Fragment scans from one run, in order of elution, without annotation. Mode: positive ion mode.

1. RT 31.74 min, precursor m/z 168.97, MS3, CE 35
110.044   41
110.981   63
123.396   38
126.091   49
126.988   63
128.025   18
139.073   100
151.062   83

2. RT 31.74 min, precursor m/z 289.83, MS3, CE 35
143.610   21
243.991   36
272.176   100

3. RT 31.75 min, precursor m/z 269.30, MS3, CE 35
212.138   20
213.101   100
213.854   2
253.330   7

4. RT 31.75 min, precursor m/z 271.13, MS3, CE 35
127.072   30
179.154   17
193.259   27
217.245   12
234.937   59
253.176   100
254.103   31

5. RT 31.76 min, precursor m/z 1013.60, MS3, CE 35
989.458   100
990.699   88
999.258   84
1003.249   15

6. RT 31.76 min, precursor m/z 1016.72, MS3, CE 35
999.725   100

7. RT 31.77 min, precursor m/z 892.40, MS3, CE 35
559.227   6
866.554   37
867.819   100
876.171   41
877.182   29
877.826   50
879.350   52

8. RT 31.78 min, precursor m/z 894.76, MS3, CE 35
880.162   100

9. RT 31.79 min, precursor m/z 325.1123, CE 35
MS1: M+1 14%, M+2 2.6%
127.115   2
144.868   7
163.072   9
216.852   4
246.947   3
252.914   10
259.190   4
268.154   26
269.256   19
271.038   25
286.999   3
289.031   100
306.329   2
307.161   13

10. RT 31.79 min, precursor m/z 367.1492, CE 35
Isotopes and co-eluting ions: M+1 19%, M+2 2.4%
229.105   2
230.169   6
272.175   3
332.228   10
350.087   100

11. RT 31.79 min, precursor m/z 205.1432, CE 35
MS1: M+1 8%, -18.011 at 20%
96.854   6
109.024   2
113.941   22
114.995   17
125.045   3
125.973   5
126.925   9
139.107   14
145.041   12
150.969   9
157.042   16
161.053   2
169.032   60
176.822   2
186.947   100
188.117   15

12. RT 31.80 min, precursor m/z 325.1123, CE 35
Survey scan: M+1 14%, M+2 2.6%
146.031   3
162.926   7
164.029   5
213.080   4
217.848   3
230.186   3
242.107   4
254.136   6
264.176   3
268.323   12
269.283   56
270.287   9
271.983   20
280.184   4
289.795   100
291.130   3
308.092   31
316.814   7

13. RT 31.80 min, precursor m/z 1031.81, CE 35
800.585   15
978.904   10
987.988   12
993.340   30
994.762   17
996.948   20
997.831   18
998.563   13
1000.054   11
1001.728   37
1002.969   7
1004.818   12
1005.869   46
1009.036   18
1010.994   39
1013.904   48
1015.087   22
1016.685   100

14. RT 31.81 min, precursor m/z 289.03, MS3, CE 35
116.977   7
126.901   22
139.029   9
143.313   7
147.169   15
171.076   13
198.925   13
200.747   11
207.156   21
213.091   23
223.001   27
228.921   23
253.055   9
261.203   9
271.188   100
273.783   31

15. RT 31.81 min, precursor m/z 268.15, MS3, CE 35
121.278   2
183.198   3
212.086   100
252.342   4

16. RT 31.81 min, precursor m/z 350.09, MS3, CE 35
202.006   2
203.155   3
229.133   25
230.107   56
248.182   5
259.391   2
260.169   3
272.074   17
277.149   13
284.210   2
314.136   5
315.379   2
332.137   100
333.220   53

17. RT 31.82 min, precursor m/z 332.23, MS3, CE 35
176.081   3
212.435   3
224.171   3
229.143   6
230.212   3
235.933   2
241.302   3
242.127   11
251.172   2
254.265   11
254.960   14
271.072   12
272.078   100
286.147   18
296.199   16
302.162   28
314.262   36

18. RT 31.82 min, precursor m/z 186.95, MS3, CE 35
81.097   6
99.065   13
107.001   7
126.258   30
126.993   65
127.952   6
138.917   9
144.724   12
151.112   67
156.681   45
169.128   100

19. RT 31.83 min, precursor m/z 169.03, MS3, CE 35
95.074   9
109.913   19
110.939   31
122.831   16
123.472   10
124.251   16
125.931   27
127.129   32
139.140   61
141.153   6
150.934   100

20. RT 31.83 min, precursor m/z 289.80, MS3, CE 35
200.303   42
226.053   44
254.317   100
262.318   42
272.424   59

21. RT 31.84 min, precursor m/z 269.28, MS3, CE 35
212.170   6
213.014   100
253.171   13

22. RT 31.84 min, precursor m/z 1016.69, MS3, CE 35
854.595   13
948.281   27
994.932   100
1001.933   30
1002.895   9
1005.785   27

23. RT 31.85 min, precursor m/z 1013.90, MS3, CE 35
986.966   59
994.575   100
999.891   69

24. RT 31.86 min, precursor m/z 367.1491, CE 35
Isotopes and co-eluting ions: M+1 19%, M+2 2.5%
229.181   9
271.120   4
331.162   12
349.138   100

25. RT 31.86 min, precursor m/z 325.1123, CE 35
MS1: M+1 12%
126.900   3
162.931   8
199.060   2
247.033   6
252.947   6
258.871   27
268.304   12
269.244   14
270.980   31
288.227   22
288.958   100
307.112   19

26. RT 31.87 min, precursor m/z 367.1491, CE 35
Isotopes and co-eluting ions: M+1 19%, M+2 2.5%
230.159   6
272.145   4
332.202   13
350.197   100

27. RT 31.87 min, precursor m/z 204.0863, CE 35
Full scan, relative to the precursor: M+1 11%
95.966   16
110.118   2
114.001   56
125.924   22
127.002   3
137.946   30
143.924   10
145.068   4
149.987   7
156.038   22
162.044   3
167.980   100
186.108   46

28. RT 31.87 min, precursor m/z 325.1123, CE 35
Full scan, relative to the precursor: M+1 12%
144.895   3
162.904   11
163.981   6
229.917   3
233.062   5
251.071   2
252.318   3
254.116   18
259.788   6
268.134   7
269.174   49
272.193   12
280.291   6
289.305   17
290.041   100
308.090   41
317.259   3
318.969   3

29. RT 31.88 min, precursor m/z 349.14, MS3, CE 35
156.062   3
202.172   6
229.156   91
247.007   4
257.977   3
259.129   3
271.092   23
276.172   17
301.085   2
303.211   2
313.211   6
314.252   2
331.160   100
332.241   57

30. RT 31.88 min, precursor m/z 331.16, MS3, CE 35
173.044   3
206.087   5
228.106   7
229.187   4
240.139   4
241.242   6
253.184   8
258.216   5
267.172   9
269.132   4
271.103   100
283.155   4
285.129   10
295.012   14
296.175   7
301.111   28
313.267   42
314.274   3

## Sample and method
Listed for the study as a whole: food metagenome, blank sample
Mass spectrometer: LTQ-FT (Thermo Fisher Scientific)
Sample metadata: organism: food metagenome; food: Honey
Data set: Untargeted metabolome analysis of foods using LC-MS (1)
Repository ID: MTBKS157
